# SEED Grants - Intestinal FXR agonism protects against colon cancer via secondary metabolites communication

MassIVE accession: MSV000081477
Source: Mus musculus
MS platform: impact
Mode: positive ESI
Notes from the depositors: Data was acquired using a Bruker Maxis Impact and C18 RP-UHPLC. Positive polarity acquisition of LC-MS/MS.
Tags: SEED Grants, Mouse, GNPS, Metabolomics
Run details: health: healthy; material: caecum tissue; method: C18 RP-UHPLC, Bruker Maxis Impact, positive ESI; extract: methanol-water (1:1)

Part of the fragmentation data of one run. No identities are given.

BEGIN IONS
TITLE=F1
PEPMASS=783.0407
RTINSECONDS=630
783.037 74
768.027 50
767.779 56
737.510 61
699.479 56
679.464 52
670.454 73
621.420 72
612.913 62
612.414 89
583.900 62
583.395 55
554.372 93
525.352 69
505.334 67
496.835 64
496.331 68
493.324 62
467.315 59
447.296 81
438.291 68
435.283 48
409.269 77
389.252 76
380.244 57
233.176 52
175.133 100
117.093 54
END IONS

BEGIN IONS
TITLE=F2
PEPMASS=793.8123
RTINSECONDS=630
793.800 100
737.507 48
699.483 27
670.453 29
663.949 29
641.937 30
634.434 24
621.416 28
612.916 26
612.416 32
605.404 29
563.373 40
554.378 29
525.350 26
491.321 30
489.323 35
487.324 25
467.307 59
447.294 36
438.291 40
431.282 30
389.251 29
380.247 27
373.239 37
313.206 25
233.176 51
175.133 82
117.090 46
END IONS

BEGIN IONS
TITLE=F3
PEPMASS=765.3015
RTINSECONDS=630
737.506 74
699.977 40
699.478 47
679.464 70
670.458 56
641.938 45
641.435 52
621.416 59
612.415 71
583.897 51
583.396 69
563.378 69
554.872 44
554.370 79
525.854 48
525.352 83
505.337 55
496.330 78
467.310 81
447.293 84
438.287 100
409.267 61
389.252 41
380.248 41
233.175 54
186.124 44
175.134 44
117.091 69
END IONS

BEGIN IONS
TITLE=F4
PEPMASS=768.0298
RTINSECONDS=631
768.030 100
737.503 27
728.494 22
699.478 19
679.462 29
670.454 23
641.938 20
641.436 25
621.418 19
612.917 25
612.414 37
583.895 28
583.395 42
563.380 24
554.374 33
525.854 22
525.352 36
505.335 27
496.833 17
496.331 36
467.814 21
467.311 34
447.296 25
438.289 37
409.268 34
389.254 20
186.125 20
175.133 21
END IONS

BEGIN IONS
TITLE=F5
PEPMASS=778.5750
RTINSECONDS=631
737.505 68
699.471 40
679.461 58
641.434 63
621.417 65
612.914 36
612.415 58
583.896 41
583.394 86
563.377 54
554.875 42
554.377 60
525.854 40
525.351 66
505.335 88
496.832 40
496.329 57
467.310 79
447.294 100
438.287 60
409.267 52
389.250 50
371.244 35
291.219 56
233.175 82
186.125 55
175.133 86
117.091 81
END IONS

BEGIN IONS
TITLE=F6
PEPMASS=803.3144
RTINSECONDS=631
795.549 26
767.523 40
737.501 27
714.476 30
679.462 32
670.452 27
652.432 26
641.428 29
621.425 33
612.416 36
583.393 29
569.377 27
554.865 25
535.357 30
525.845 28
505.339 32
496.333 30
482.316 26
453.300 35
438.288 37
419.262 34
389.254 36
387.240 31
291.220 40
233.179 62
175.133 100
117.090 48
115.078 40
END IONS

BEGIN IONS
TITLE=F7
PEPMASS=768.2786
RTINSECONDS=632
768.280 100
737.502 48
699.976 30
699.479 29
679.464 42
670.457 48
641.940 35
641.434 47
621.420 35
612.917 32
612.413 52
583.893 34
583.396 50
563.378 37
554.873 34
554.374 54
525.856 35
525.352 55
505.336 42
496.832 35
496.329 61
467.813 29
467.311 56
447.294 48
438.289 61
409.268 43
389.253 40
380.247 40
END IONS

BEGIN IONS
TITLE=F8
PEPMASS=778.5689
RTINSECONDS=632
737.504 91
699.975 37
679.461 80
670.458 73
641.436 50
621.420 79
612.414 59
583.897 45
583.393 84
563.380 58
554.876 38
554.371 84
525.353 83
505.337 99
496.837 51
496.332 69
467.812 64
467.309 75
447.293 100
438.290 50
409.267 56
389.252 63
291.217 45
233.175 100
175.132 81
157.124 53
117.091 92
115.075 45
END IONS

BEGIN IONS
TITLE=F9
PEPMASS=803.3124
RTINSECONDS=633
795.549 69
767.529 53
738.506 45
699.981 53
685.457 40
651.431 44
641.434 72
598.899 38
563.379 39
554.373 78
511.342 54
503.329 44
496.326 68
467.808 44
467.311 59
447.289 44
438.285 74
435.286 40
424.276 41
409.267 44
389.248 38
380.244 39
313.202 52
233.176 77
175.132 100
117.092 78
115.074 79
87.044 41
END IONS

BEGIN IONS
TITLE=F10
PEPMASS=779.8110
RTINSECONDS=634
737.503 70
679.460 89
670.454 49
641.936 57
641.433 68
621.422 63
612.914 53
612.415 69
583.390 73
563.379 70
554.875 66
554.373 82
525.854 51
525.351 75
505.337 94
496.833 55
496.333 89
467.308 73
447.295 100
438.290 82
409.268 69
389.255 69
380.246 45
313.199 48
233.176 86
186.123 53
175.134 88
117.090 89
END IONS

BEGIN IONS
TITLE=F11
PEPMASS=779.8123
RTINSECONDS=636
737.506 84
699.476 44
679.461 63
670.459 59
641.436 75
621.420 55
612.922 50
612.414 80
583.897 55
583.393 75
563.377 88
554.873 53
554.372 67
525.854 60
525.351 91
505.337 91
496.332 100
467.811 46
467.308 83
447.295 87
438.290 69
409.267 80
389.253 61
380.248 67
291.219 42
233.177 79
175.134 99
117.092 65
END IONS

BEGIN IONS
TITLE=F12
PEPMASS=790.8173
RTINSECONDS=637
737.507 59
679.469 41
670.459 50
665.442 41
621.421 40
612.418 53
576.382 40
563.382 39
554.373 67
547.368 40
518.348 47
505.339 75
496.837 42
496.330 63
489.322 39
467.815 38
467.304 59
447.297 74
438.288 56
431.281 62
389.257 45
313.198 59
291.217 38
233.176 100
186.125 39
175.133 92
157.121 41
117.091 95
END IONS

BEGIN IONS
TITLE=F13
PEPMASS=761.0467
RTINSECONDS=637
737.506 78
680.463 26
679.464 70
670.457 25
641.941 19
621.420 63
612.413 22
583.399 36
563.380 46
554.369 36
505.339 61
496.330 30
447.292 50
438.292 27
429.277 19
389.253 40
331.215 24
313.199 22
291.217 25
233.175 86
215.164 19
215.144 19
186.127 29
175.133 74
157.120 22
117.092 100
115.078 30
108.085 28
END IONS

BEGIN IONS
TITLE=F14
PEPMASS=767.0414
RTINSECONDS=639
738.504 49
737.500 77
728.498 44
679.464 74
670.960 53
670.458 59
641.436 60
621.422 63
612.916 60
612.414 61
583.397 71
563.377 65
554.870 50
554.373 75
525.854 61
525.353 95
505.337 100
496.330 96
467.809 48
467.310 64
447.294 82
438.288 89
409.269 89
389.253 67
233.176 71
186.124 40
175.133 69
117.091 61
END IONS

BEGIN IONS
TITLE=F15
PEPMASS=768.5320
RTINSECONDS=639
768.534 100
737.504 65
699.478 66
679.463 60
670.454 50
641.435 72
612.912 65
612.412 79
583.894 56
583.390 83
563.377 61
554.873 58
554.373 81
525.857 66
525.351 91
505.335 78
496.831 49
496.333 68
467.312 96
447.294 88
438.789 56
438.290 76
409.272 67
389.252 50
380.245 60
233.174 66
186.125 52
117.092 48
END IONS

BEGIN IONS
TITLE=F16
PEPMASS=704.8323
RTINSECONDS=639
680.458 50
679.456 86
622.419 31
621.417 83
611.393 32
583.397 31
563.379 68
557.720 31
525.351 57
505.338 79
496.339 97
481.825 31
467.805 36
467.310 56
447.304 100
438.289 51
429.282 41
421.280 34
409.271 67
390.257 34
389.256 57
380.254 32
351.219 46
331.210 63
176.133 38
175.132 57
108.088 30
99.080 32
END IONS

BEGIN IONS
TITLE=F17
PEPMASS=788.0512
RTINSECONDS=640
768.032 26
767.783 21
737.505 40
679.460 36
670.964 28
641.933 21
621.419 38
612.417 32
605.410 25
583.397 26
576.386 25
563.383 34
554.370 26
549.364 24
547.367 30
525.349 26
518.341 22
505.330 20
496.331 30
447.292 38
291.218 29
255.154 21
233.175 56
186.124 35
175.134 100
157.122 56
117.091 67
115.076 20
END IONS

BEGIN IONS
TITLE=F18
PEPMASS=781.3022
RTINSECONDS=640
737.501 79
679.464 95
670.458 70
641.940 68
641.434 74
621.421 76
612.915 61
612.414 99
583.892 65
583.396 76
563.382 83
554.871 55
554.375 97
525.351 88
505.337 100
496.833 55
496.332 98
467.810 60
467.312 82
447.295 98
438.291 85
409.268 97
389.252 75
380.249 59
233.176 83
186.124 55
175.134 99
117.091 73
END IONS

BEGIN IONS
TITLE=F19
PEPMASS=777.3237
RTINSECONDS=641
737.507 81
728.499 35
679.461 79
670.462 37
641.934 37
641.432 55
621.417 86
612.414 55
583.896 55
583.395 43
563.380 71
554.869 40
554.373 66
525.349 72
505.337 77
496.329 50
467.311 61
447.295 81
438.288 52
409.266 48
389.250 36
380.250 40
291.219 49
233.176 90
175.134 100
157.122 39
117.090 86
115.075 35
END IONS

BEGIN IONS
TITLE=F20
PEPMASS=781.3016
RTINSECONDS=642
737.502 74
699.477 59
679.462 72
670.958 58
670.458 63
641.941 57
641.438 82
621.421 79
612.414 79
583.895 65
583.394 100
563.380 87
554.875 49
554.372 78
525.855 52
525.353 81
505.337 76
496.329 72
467.307 98
447.295 87
438.791 46
438.290 65
409.269 71
389.253 58
233.175 52
186.125 70
175.133 73
117.091 75
END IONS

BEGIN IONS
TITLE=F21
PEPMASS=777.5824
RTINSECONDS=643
738.508 37
737.505 74
679.463 65
670.454 43
641.436 43
621.422 62
612.414 55
583.895 46
583.394 60
563.383 88
554.875 41
554.370 58
525.352 64
505.339 82
496.331 60
467.813 36
467.312 60
447.294 91
438.290 47
409.266 57
389.252 52
291.218 44
233.175 100
186.126 39
175.134 77
157.121 37
117.091 74
115.075 35
END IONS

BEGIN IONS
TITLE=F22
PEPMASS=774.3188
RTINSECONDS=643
738.504 23
737.496 28
699.980 22
679.463 46
621.419 49
583.401 30
563.375 46
525.856 25
525.344 21
506.342 21
505.338 42
493.335 22
487.329 24
467.314 29
447.294 67
438.284 20
409.265 21
389.254 33
291.219 32
255.156 29
233.176 82
186.126 26
176.134 20
175.133 89
157.121 42
117.091 100
115.075 39
87.042 20
END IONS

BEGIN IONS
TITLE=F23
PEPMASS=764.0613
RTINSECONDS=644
738.504 33
737.508 100
679.461 70
670.460 35
641.939 38
641.432 47
621.421 66
612.912 55
612.420 42
583.897 51
583.391 52
563.377 79
554.873 40
554.372 83
525.351 72
506.345 39
505.336 76
496.330 59
467.312 56
447.292 77
438.288 49
409.267 68
389.252 40
380.246 35
233.176 66
186.124 44
175.133 77
117.091 55
END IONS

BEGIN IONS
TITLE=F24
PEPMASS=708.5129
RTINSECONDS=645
706.812 8
706.485 8
706.137 7
665.463 9
664.458 25
663.455 51
609.394 3
608.396 37
607.391 91
553.335 10
552.333 36
551.328 100
513.700 2
497.276 9
496.270 31
495.267 94
493.324 2
440.214 11
439.204 26
342.234 2
255.160 3
END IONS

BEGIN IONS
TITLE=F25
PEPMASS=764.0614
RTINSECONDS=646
737.504 72
679.460 83
670.960 56
641.937 48
641.439 58
621.418 71
612.412 51
583.894 46
583.392 64
563.380 100
554.874 50
554.374 81
525.858 46
525.349 96
505.336 81
496.331 71
467.309 80
447.292 84
438.789 52
438.289 65
409.267 68
389.252 72
233.175 82
175.131 81
157.122 49
117.090 74
115.076 47
101.071 47
END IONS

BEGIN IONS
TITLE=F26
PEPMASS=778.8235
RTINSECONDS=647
737.503 88
679.463 75
670.455 59
641.938 48
641.435 57
621.422 84
612.915 47
612.412 85
583.895 49
583.393 86
563.377 66
554.872 56
554.372 84
525.849 42
525.349 86
505.334 97
496.829 42
496.332 62
467.812 44
467.308 67
447.295 94
438.290 70
409.267 66
389.252 62
233.175 100
186.124 55
175.133 81
117.091 97
END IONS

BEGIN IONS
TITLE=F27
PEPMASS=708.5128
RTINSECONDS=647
706.819 9
706.480 14
680.407 5
679.460 7
665.452 6
664.454 32
663.452 46
634.425 6
613.391 4
609.393 6
608.394 42
607.396 93
606.916 5
553.346 5
552.339 32
551.332 100
496.272 31
495.266 77
440.214 10
439.204 15
437.893 5
426.987 4
425.275 5
383.144 4
216.922 4
191.910 4
184.928 5
176.066 6
END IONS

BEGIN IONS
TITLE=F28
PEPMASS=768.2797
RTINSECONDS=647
768.277 100
737.502 73
699.985 34
699.475 42
679.460 56
670.957 33
670.455 35
641.433 57
621.423 39
612.916 40
612.410 53
583.890 44
583.395 60
563.377 38
554.871 29
554.372 54
525.352 65
505.334 52
496.829 31
496.331 56
493.328 31
467.309 45
447.296 46
438.791 35
438.290 81
409.270 60
389.252 49
175.133 45
END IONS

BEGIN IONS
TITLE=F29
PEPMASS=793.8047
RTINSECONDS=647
793.796 100
781.530 28
737.498 29
728.496 27
692.473 38
679.461 38
670.448 36
663.444 29
621.418 31
612.414 41
605.415 32
554.876 27
554.381 39
547.365 42
525.355 43
518.338 28
505.338 39
491.319 26
467.309 41
460.301 25
447.295 35
389.250 35
373.243 34
313.200 26
233.178 37
175.134 45
117.090 31
115.074 26
END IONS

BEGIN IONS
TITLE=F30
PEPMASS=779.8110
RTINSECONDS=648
737.504 75
679.461 73
670.960 43
670.459 74
641.937 50
641.435 65
621.420 74
612.416 90
583.896 52
583.390 100
563.378 85
554.873 57
554.373 83
525.854 59
525.353 93
505.336 94
496.831 60
496.332 82
467.310 99
447.296 82
438.288 99
409.268 70
389.253 75
291.216 49
233.175 88
186.124 50
175.133 93
117.091 73
END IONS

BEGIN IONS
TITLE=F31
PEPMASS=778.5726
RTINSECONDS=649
737.505 83
699.983 49
679.461 78
670.453 56
641.937 53
641.436 73
621.421 81
612.914 49
612.416 78
583.897 50
583.394 71
563.377 84
554.872 50
554.372 69
525.850 57
525.352 85
505.336 76
496.833 53
496.331 74
467.311 80
447.295 83
438.289 83
409.268 76
389.251 72
233.176 93
186.124 60
175.133 100
117.091 100
END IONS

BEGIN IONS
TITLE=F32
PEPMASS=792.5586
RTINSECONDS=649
737.504 46
723.484 40
692.474 37
679.468 66
670.456 50
665.451 38
641.434 52
621.425 53
605.401 37
563.378 51
554.369 48
547.363 58
525.354 64
518.346 37
505.332 72
496.833 42
496.329 75
491.320 49
467.309 35
447.292 72
438.287 36
431.287 40
409.271 38
291.216 63
233.175 74
175.134 100
157.126 36
117.090 92
END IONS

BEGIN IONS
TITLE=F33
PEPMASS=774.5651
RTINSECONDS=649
738.505 31
737.522 23
680.456 24
679.464 47
670.456 19
641.933 16
621.419 61
612.922 24
583.392 28
563.378 49
554.372 26
525.350 25
505.336 42
496.328 28
487.322 20
467.308 17
447.292 46
438.296 31
389.249 24
292.223 17
291.216 44
255.154 16
233.175 100
175.132 77
157.124 27
117.090 80
115.076 31
99.082 17
END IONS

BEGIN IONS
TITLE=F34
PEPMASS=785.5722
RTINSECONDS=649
783.545 6
783.290 16
783.042 28
782.790 70
782.539 100
782.286 67
782.040 26
781.526 5
767.781 7
737.510 6
680.458 5
679.463 7
641.439 5
621.418 5
612.411 8
563.374 5
554.374 5
525.853 8
496.329 8
447.289 7
438.289 9
313.196 5
291.214 5
233.177 10
186.127 5
175.131 8
157.122 5
117.090 10
END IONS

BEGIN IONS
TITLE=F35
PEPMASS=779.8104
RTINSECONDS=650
737.504 80
699.478 47
679.463 63
670.455 60
641.931 51
641.434 62
621.418 77
612.913 43
612.415 72
583.396 56
563.378 64
554.873 56
554.372 83
525.855 41
525.352 78
505.336 90
496.834 40
496.329 82
467.310 82
447.293 77
438.288 100
409.268 74
389.252 55
313.200 40
233.175 71
186.123 50
175.133 59
117.091 63
END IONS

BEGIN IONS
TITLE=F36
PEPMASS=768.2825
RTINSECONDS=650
768.283 100
737.502 45
699.473 39
679.460 46
670.458 43
641.936 39
641.437 34
621.422 43
612.919 33
612.410 53
583.891 38
583.396 52
563.378 52
554.876 40
554.374 63
525.855 38
525.356 54
496.833 34
496.330 60
467.311 40
447.295 64
438.792 37
438.287 70
409.774 32
409.270 43
380.250 47
313.199 33
186.123 38
END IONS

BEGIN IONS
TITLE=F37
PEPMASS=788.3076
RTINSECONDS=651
781.533 39
737.511 52
699.479 29
680.466 31
679.467 48
641.434 29
621.422 75
612.418 35
563.381 35
554.374 26
549.367 27
505.333 55
491.324 27
489.324 37
467.307 43
447.294 71
433.277 37
409.271 39
389.248 56
291.214 30
234.180 29
233.175 100
215.146 26
186.125 50
175.136 66
157.121 49
117.091 99
115.074 45
END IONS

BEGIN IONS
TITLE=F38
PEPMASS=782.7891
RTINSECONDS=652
782.793 79
737.504 70
728.501 46
699.473 56
679.460 61
670.458 68
641.939 59
641.435 71
621.420 55
612.416 89
583.895 51
583.394 100
563.374 59
554.874 48
554.372 91
525.853 48
525.352 75
505.336 64
496.829 55
496.329 80
467.310 74
447.295 68
438.791 48
438.289 92
409.268 73
389.251 52
380.247 52
186.125 54
END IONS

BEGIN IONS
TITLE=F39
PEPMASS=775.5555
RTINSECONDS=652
738.511 18
737.501 48
699.481 15
679.464 40
641.938 16
641.434 26
622.423 14
621.421 43
612.414 28
583.892 19
583.391 16
563.381 61
554.374 23
525.352 15
506.334 19
505.334 57
496.329 25
467.310 25
447.295 48
438.289 19
409.267 23
389.253 26
371.242 14
291.217 30
233.175 62
175.133 74
117.090 100
115.075 15
END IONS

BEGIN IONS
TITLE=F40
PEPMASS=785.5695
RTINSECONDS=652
783.538 10
783.291 14
783.042 25
782.790 60
782.538 100
782.289 57
782.030 29
737.500 8
728.501 5
699.472 5
671.460 4
621.423 6
583.898 7
583.390 8
563.374 7
554.874 6
554.362 4
525.345 5
505.331 8
497.836 4
496.829 5
467.314 6
389.253 6
291.216 8
233.178 13
175.132 13
117.092 6
115.073 4
END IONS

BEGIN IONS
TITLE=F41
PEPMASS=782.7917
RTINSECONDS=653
782.789 100
737.504 53
728.502 43
679.462 50
670.455 55
641.935 49
641.432 54
621.421 47
612.917 41
612.414 69
583.894 59
583.395 74
563.379 45
554.874 50
554.372 67
525.854 52
525.355 81
505.337 49
496.833 50
496.330 86
467.311 60
447.292 54
438.793 41
438.287 59
409.269 65
389.251 41
380.244 42
233.175 44
END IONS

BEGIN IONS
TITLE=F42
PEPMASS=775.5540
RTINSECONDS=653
737.499 43
699.484 17
680.472 22
679.463 63
641.431 37
621.421 55
612.417 38
583.397 27
563.381 71
554.877 19
554.375 32
525.350 18
505.335 74
496.329 36
467.310 40
447.294 70
438.291 36
429.281 28
389.253 47
371.242 18
291.218 34
233.175 100
215.147 20
186.124 25
175.134 91
157.122 42
117.091 67
115.075 34
END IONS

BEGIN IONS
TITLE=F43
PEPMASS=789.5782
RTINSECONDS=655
781.534 33
737.505 42
679.461 38
670.457 33
621.422 45
607.408 37
583.393 52
563.378 55
554.375 70
549.358 34
525.857 37
518.341 36
505.333 54
496.330 46
489.325 36
447.295 48
438.290 43
431.277 41
409.267 44
389.254 34
380.247 34
313.196 39
291.217 39
233.175 100
175.132 83
157.122 47
117.091 65
115.075 58
END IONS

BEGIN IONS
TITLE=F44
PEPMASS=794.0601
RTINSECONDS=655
794.055 75
780.031 68
737.509 77
699.986 57
679.458 98
670.454 79
663.949 70
583.395 76
554.880 83
554.375 98
547.864 59
547.366 65
505.340 60
496.334 69
493.328 81
473.988 53
467.309 89
438.291 77
415.939 67
409.265 100
391.921 72
389.251 99
371.240 53
291.217 54
233.176 86
175.134 96
117.090 93
115.075 73
END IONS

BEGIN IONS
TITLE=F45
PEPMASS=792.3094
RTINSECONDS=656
781.533 47
737.501 49
721.493 42
679.464 59
665.445 46
641.940 53
641.437 64
634.928 41
621.424 39
612.417 52
607.405 54
583.896 41
554.374 63
547.864 41
525.345 39
518.344 39
505.337 49
496.333 41
489.323 76
487.323 41
467.309 51
447.294 57
389.254 64
255.159 37
233.177 86
186.124 37
175.133 100
117.090 84
END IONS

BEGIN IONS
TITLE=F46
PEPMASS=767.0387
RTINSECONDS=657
737.506 75
728.497 45
699.983 39
699.476 37
679.468 55
670.458 38
641.939 51
641.429 59
621.418 93
612.417 71
583.397 63
563.378 85
554.870 35
554.372 44
525.858 33
525.355 39
505.340 100
496.329 95
467.807 36
467.311 85
447.295 68
438.292 69
409.269 54
389.250 57
233.175 69
186.125 39
175.133 100
117.091 89
END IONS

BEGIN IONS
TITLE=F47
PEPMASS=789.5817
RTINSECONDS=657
781.526 36
737.504 42
728.500 42
723.490 41
721.490 33
679.461 39
663.451 32
641.435 41
634.430 34
621.426 52
583.898 40
583.389 38
576.391 38
554.369 46
547.367 40
525.350 48
505.337 49
491.320 45
467.310 58
447.293 48
389.254 38
291.219 52
233.175 100
215.145 40
186.123 60
175.132 88
157.122 34
117.090 67
END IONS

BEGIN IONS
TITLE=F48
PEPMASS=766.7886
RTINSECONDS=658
737.506 97
699.481 48
679.461 64
670.449 70
641.435 56
621.420 86
612.916 53
612.417 60
583.900 54
583.393 72
563.381 89
554.374 96
525.354 74
505.339 48
496.336 70
493.663 61
473.982 48
467.313 87
447.296 80
438.792 52
438.289 51
429.282 63
409.267 100
389.252 52
380.243 51
371.239 54
233.175 97
175.134 71
END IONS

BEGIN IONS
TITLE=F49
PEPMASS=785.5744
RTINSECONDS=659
783.790 4
783.550 5
783.288 18
783.039 25
782.791 60
782.540 100
782.289 68
782.040 36
768.277 5
738.504 6
737.504 5
699.484 7
679.463 8
670.960 6
670.459 5
621.422 7
583.391 5
554.365 4
525.848 5
512.679 4
505.336 6
467.307 5
447.297 6
438.290 5
291.223 5
233.176 8
175.134 11
117.090 5
END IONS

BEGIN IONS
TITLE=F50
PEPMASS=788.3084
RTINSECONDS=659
737.505 52
723.489 38
699.480 39
679.463 29
670.462 37
641.438 29
621.419 58
612.423 40
583.394 28
576.886 31
563.372 31
554.372 42
549.364 30
547.372 32
525.349 38
518.346 36
505.334 49
496.332 51
467.313 35
447.294 45
433.277 35
313.202 38
233.176 98
186.123 51
175.134 100
157.124 51
117.091 85
115.075 46
END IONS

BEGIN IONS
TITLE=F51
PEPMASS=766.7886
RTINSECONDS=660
737.503 80
728.503 50
679.461 42
670.951 37
641.436 43
621.422 45
612.415 50
583.895 36
583.391 86
563.379 73
554.871 43
554.376 41
525.351 45
505.335 100
496.830 50
496.332 72
467.812 48
467.309 67
447.295 92
438.790 34
438.286 65
429.285 35
409.268 45
389.251 88
233.174 85
175.132 90
117.091 89
115.074 41
END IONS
